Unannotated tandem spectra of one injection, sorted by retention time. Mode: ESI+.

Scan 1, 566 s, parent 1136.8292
strong (>30%): 309.276 310.281
medium (5-30%): 123.120 134.104 231.192 311.288 332.143 436.342 601.445 621.544 623.459 791.566 983.738 1134.828

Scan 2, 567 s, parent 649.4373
strong (>30%): 337.101
medium (5-30%): 120.090 163.074 221.120 241.195 290.255 338.108 339.111 361.230 365.130 379.244 561.447 646.538 647.482

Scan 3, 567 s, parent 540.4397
strong (>30%): 193.120 211.131
medium (5-30%): 99.042 119.083 129.054 175.014 195.138 212.135 222.156 239.159 261.112 504.478 523.489 538.439

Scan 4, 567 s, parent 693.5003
strong (>30%): 255.228 261.145 298.737 359.220 610.964 685.035 685.516 690.508 690.605 691.509 691.572
medium (5-30%): 284.275 365.131 691.618

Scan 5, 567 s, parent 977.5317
strong (>30%): 121.099 177.089 277.205 283.260 309.285 365.141 527.225 599.282 617.293 649.508 671.490 837.424 973.695 975.752

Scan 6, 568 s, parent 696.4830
strong (>30%): 693.527 694.034 694.525
medium (5-30%): 115.111 231.193 232.202 255.232 298.270 365.136 487.318 685.019 685.519 686.028 693.600

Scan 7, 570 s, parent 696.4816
strong (>30%): 693.531 694.033 694.533
medium (5-30%): 115.109 117.090 173.152 175.129 685.015
weak (<5%): 231.190 232.200 233.172 377.228 685.516 686.522

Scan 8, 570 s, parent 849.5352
strong (>30%): 283.261
medium (5-30%): 99.045 133.105 158.101 163.150 164.106 241.212 269.717 284.267 307.260 365.127 441.299 577.357 847.639

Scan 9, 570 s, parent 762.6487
strong (>30%): 283.261 284.263 307.262 337.102
medium (5-30%): 121.097 261.233 279.182 311.282 339.243 365.138 439.250 728.473 759.537 760.532

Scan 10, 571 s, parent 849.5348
strong (>30%): 283.259 365.132 533.410
medium (5-30%): 98.104 129.055 284.269 307.259 534.412 685.434 723.435 845.611 846.671 847.566 847.656

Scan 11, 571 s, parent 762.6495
strong (>30%): 283.260
medium (5-30%): 109.098 133.083 209.116 263.229 269.716 284.262 307.263 337.103 379.299 412.357 545.407 759.558 760.558

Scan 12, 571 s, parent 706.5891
strong (>30%): 365.134
medium (5-30%): 261.109 283.261 366.137 704.530
weak (<5%): 227.202 256.237 367.140

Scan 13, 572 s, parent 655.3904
strong (>30%): 105.033 295.187 309.275 337.104 338.106
medium (5-30%): 232.185 279.194 310.281 311.291 312.294 424.369 652.430 652.560 653.515

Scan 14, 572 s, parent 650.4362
strong (>30%): 177.089 311.293 337.102
medium (5-30%): 105.033 255.228 312.298 313.301 338.106 352.370 365.130 377.189 512.394 647.454 647.484

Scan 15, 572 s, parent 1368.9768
strong (>30%): 115.113 337.100 355.061 365.138 475.364 579.466 600.258 643.454 655.419 733.481 745.532 834.309 987.366 1014.285

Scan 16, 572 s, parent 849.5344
strong (>30%): 283.260 284.264
medium (5-30%): 129.051 133.100 309.272 341.264 365.142 383.161 503.400 509.310 533.413 698.936 724.440 845.617

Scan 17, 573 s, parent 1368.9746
strong (>30%): 115.109 116.112 117.088 173.155 207.114 284.258 355.082 365.138 478.234 538.384 591.450 660.512 787.651 1365.772

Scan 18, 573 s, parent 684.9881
strong (>30%): 115.110 117.087 173.151 175.132 231.192 233.175 269.720 298.739 327.759 337.108 356.775 366.133 682.566 683.488

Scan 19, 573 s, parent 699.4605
strong (>30%): 696.008 696.510 697.010
medium (5-30%): 173.150 309.278 697.513
weak (<5%): 115.112 117.088 163.074 272.195

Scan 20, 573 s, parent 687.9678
strong (>30%): 173.152 685.017 685.515 686.013
medium (5-30%): 117.090 157.119 195.060 214.150 231.194 241.066 267.153 269.716 291.217 365.141

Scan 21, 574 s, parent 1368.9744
strong (>30%): 115.110 117.089 162.901 200.946 309.134 310.279 405.366 443.749 563.440 647.480 698.490 704.583 801.544 1058.246

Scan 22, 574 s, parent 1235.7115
strong (>30%): 327.155 341.267 401.298 448.393 474.242 587.415 587.477 606.877 649.465 789.560 910.503 963.580 1233.716 1233.812

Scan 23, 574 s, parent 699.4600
strong (>30%): 696.009 696.508 697.012
medium (5-30%): 173.151 309.277 697.512
weak (<5%): 115.109 163.076 231.191 310.283 343.158 429.280 687.997

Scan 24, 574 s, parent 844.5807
strong (>30%): 111.042 269.214 283.263 337.099 341.267 509.304 555.383 665.415 680.620 681.640 827.593 841.584 841.659 842.673

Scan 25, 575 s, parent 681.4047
strong (>30%): 337.103 365.135
medium (5-30%): 173.153 269.716 338.105 366.137
weak (<5%): 115.112 204.153 231.193 233.170 339.107 367.140 663.449 678.503

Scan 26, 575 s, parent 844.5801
strong (>30%): 129.053 130.108 215.124 341.264 365.140 555.404 680.621 681.625 723.440 827.597 829.589 841.593 841.672 842.668

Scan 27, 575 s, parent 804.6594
strong (>30%): 121.097 281.244 283.262 365.132 802.697
medium (5-30%): 133.089 159.113 239.202 269.723 337.097 338.108 414.849 801.580 801.664

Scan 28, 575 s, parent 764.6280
strong (>30%): 283.262 762.681
medium (5-30%): 139.070 281.246 284.263 285.270 307.259 760.565 761.680
weak (<5%): 133.105 204.138 485.302 565.439 760.674

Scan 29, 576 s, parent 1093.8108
strong (>30%): 309.277 310.279
medium (5-30%): 136.122 191.174 236.205 261.143 267.876 297.284 365.134 647.453 946.685 1010.683 1090.795 1091.754

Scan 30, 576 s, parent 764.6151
strong (>30%): 283.261 762.684
medium (5-30%): 133.102 281.249 284.264 285.266 307.263 698.482 747.586 761.531 761.655
weak (<5%): 149.094 164.984 185.133

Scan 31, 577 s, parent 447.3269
strong (>30%): 149.023
medium (5-30%): 107.965 121.030 150.026 175.033 189.079 199.164 205.199 256.910 261.111 275.095 283.119 290.205 365.131

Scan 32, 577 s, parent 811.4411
strong (>30%): 365.134 366.137
medium (5-30%): 233.175 283.258 284.269 574.458 808.691 809.632 809.688
weak (<5%): 175.109 269.707 297.279 367.133 583.480

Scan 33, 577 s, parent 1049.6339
strong (>30%): 130.062 165.127 185.111 257.222 261.107 295.259 311.257 337.102 563.352 710.415 723.426 923.550 1046.771 1047.746

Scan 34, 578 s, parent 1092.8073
strong (>30%): 309.276
medium (5-30%): 291.271 310.282 311.280 1088.807
weak (<5%): 93.072 137.095 137.133 211.090 265.254 275.197 295.253 647.456 1090.807

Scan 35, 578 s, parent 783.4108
strong (>30%): 337.103
medium (5-30%): 233.082 269.243 279.083 283.260 284.265 338.106 353.160 365.128 465.283 635.482 780.575 780.668 781.609

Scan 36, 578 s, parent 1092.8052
strong (>30%): 309.277
medium (5-30%): 97.102 310.283 748.518
weak (<5%): 163.107 200.146 208.165 215.060 311.281 349.313 375.246 463.231 605.500 647.540

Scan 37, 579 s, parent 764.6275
strong (>30%): 283.261 284.266 762.679
medium (5-30%): 175.125 281.248 298.731 307.699 308.268 338.112 395.365 760.656 761.545 761.669 762.569

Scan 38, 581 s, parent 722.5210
strong (>30%): 105.098 151.191 177.197 264.281 365.370 399.428 536.719 599.661 714.510 719.068 719.940 719.957 719.993 720.089

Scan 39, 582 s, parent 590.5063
strong (>30%): 227.268 255.313 283.350 284.356
medium (5-30%): 133.127 256.315 261.190 269.331 337.214 389.447 395.488 573.698 588.612 588.706

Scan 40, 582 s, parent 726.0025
strong (>30%): 722.778 723.280 723.786
medium (5-30%): 115.147 173.206 231.264 250.220 311.355 685.646 714.256 714.767 715.268 722.549 724.284

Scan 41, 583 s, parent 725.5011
strong (>30%): 722.551 723.053 723.557
medium (5-30%): 115.111 117.087 173.153 175.132 283.264 337.102 714.541 722.322 723.321
weak (<5%): 272.184 722.635

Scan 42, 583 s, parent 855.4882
strong (>30%): 105.033 115.112 178.089 241.217 311.293 312.296 345.131 545.243 851.577 851.664 852.716 853.723
medium (5-30%): 417.232 852.569

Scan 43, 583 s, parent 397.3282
strong (>30%): 95.058 107.081 157.097 177.085 190.898 195.127 196.128 233.080 299.157 327.202 337.119 338.365 378.320 395.362

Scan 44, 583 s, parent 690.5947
strong (>30%): 255.229 283.261
medium (5-30%): 111.120 227.202 233.176 256.231 269.252 284.265 297.276 298.741 309.275 310.276 687.506 688.518

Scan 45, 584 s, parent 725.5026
strong (>30%): 722.550 723.053 723.554
medium (5-30%): 115.110 173.153 714.539 716.518
weak (<5%): 231.192 337.103 714.039 722.316 722.637 723.319

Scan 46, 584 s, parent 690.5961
strong (>30%): 255.231
medium (5-30%): 161.090 256.233 269.244 283.263 284.267 309.276 311.291 607.470 687.439 687.513 687.665 688.522 688.642

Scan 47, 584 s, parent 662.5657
strong (>30%): 283.262
medium (5-30%): 227.201 255.224 256.236 269.245 284.265 311.290 312.292 365.130 645.578 659.518 659.591 660.572 660.610

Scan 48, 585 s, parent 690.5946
strong (>30%): 255.230 256.234 283.264 309.276 688.011
medium (5-30%): 269.245 270.249 297.277 310.278 365.134 645.439 687.517 688.525 688.629

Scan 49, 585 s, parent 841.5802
strong (>30%): 173.152 838.637 839.134 839.640
medium (5-30%): 107.965 115.112 117.087 227.200 231.195 233.175 365.132 395.378 541.426 830.134

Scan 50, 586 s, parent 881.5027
strong (>30%): 269.247
medium (5-30%): 129.053 177.087 256.165 270.248 284.162 309.274 321.102 337.314 365.139 549.346 623.386 690.489 878.738

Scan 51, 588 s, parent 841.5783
strong (>30%): 173.152 838.633 839.136 839.639
medium (5-30%): 115.111 175.130 227.197 231.196 233.176 313.207 337.107 365.131 664.626 839.507

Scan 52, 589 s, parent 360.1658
strong (>30%): 105.032 163.073
medium (5-30%): 164.076
weak (<5%): 106.034

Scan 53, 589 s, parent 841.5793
strong (>30%): 838.634 839.136 839.638
medium (5-30%): 115.110 117.089 173.151 174.154 231.190 269.243 289.236 337.102 347.272 365.127 830.128

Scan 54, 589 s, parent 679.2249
strong (>30%): 337.102 365.134 366.138
medium (5-30%): 283.261 284.263 338.109 367.141 676.612 677.565
weak (<5%): 164.077 253.059 327.755 379.248 593.451

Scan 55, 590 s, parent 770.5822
strong (>30%): 262.250 572.538 590.551 591.548 752.598 753.605
medium (5-30%): 250.249 261.113 309.274 365.137 573.541 592.553 754.605 767.561

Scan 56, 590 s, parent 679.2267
strong (>30%): 337.102 365.134 366.135
medium (5-30%): 283.262 338.106 676.597 677.433 677.567
weak (<5%): 121.061 253.069 327.147 361.248 379.244 615.485

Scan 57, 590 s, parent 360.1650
strong (>30%): 163.073
medium (5-30%): 105.032 164.076
weak (<5%): 255.223

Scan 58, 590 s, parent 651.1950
strong (>30%): 337.102
medium (5-30%): 123.117 220.860 227.198 233.177 255.230 256.240 261.103 279.183 280.209 338.105 339.103 647.429 649.480

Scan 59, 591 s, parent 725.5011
strong (>30%): 722.551 723.053 723.555
medium (5-30%): 173.152
weak (<5%): 115.111 117.089 337.100 381.108 714.033 714.541 715.039

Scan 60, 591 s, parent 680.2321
strong (>30%): 337.103 365.135
medium (5-30%): 338.105 366.137 367.135
weak (<5%): 111.076 677.440 677.574 678.442 678.624

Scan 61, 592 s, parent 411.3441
strong (>30%): 104.054 128.059 149.132 150.107 158.967 173.977 199.023 205.199 216.927 237.164 239.085 241.999 247.082 251.041

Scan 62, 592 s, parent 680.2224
strong (>30%): 337.103 365.133
medium (5-30%): 338.107 366.134 677.594 678.561
weak (<5%): 133.063 141.086 151.110 226.955 261.109 266.841 330.279 581.023

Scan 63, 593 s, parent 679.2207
strong (>30%): 337.103 365.134
medium (5-30%): 338.104 366.138
weak (<5%): 271.912 282.250 283.267 365.236 367.137 381.119 676.598 677.441 677.557

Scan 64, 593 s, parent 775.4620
strong (>30%): 365.134
medium (5-30%): 100.976 185.124 200.949 239.085 272.197 322.911 366.139 445.002 459.342 489.297 512.122 568.943 631.542

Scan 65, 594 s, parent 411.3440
strong (>30%): 105.070 118.063 121.090 141.110 144.089 147.087 177.157 217.083 233.927 275.277 280.858 305.913 347.876 379.253

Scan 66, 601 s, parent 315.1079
strong (>30%): 105.028 149.052 177.081
medium (5-30%): 106.033 123.035 131.969 150.055 175.007 176.967 178.082 212.957 263.099 267.003 313.004

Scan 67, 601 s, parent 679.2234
strong (>30%): 337.088 365.119
medium (5-30%): 338.092 366.124
weak (<5%): 149.052 149.972 150.055 163.060 236.938 263.160 559.956 575.627 576.777 611.445

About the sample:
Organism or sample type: Homo sapiens
Instrument: maXis
Sample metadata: material: skin swab
Project: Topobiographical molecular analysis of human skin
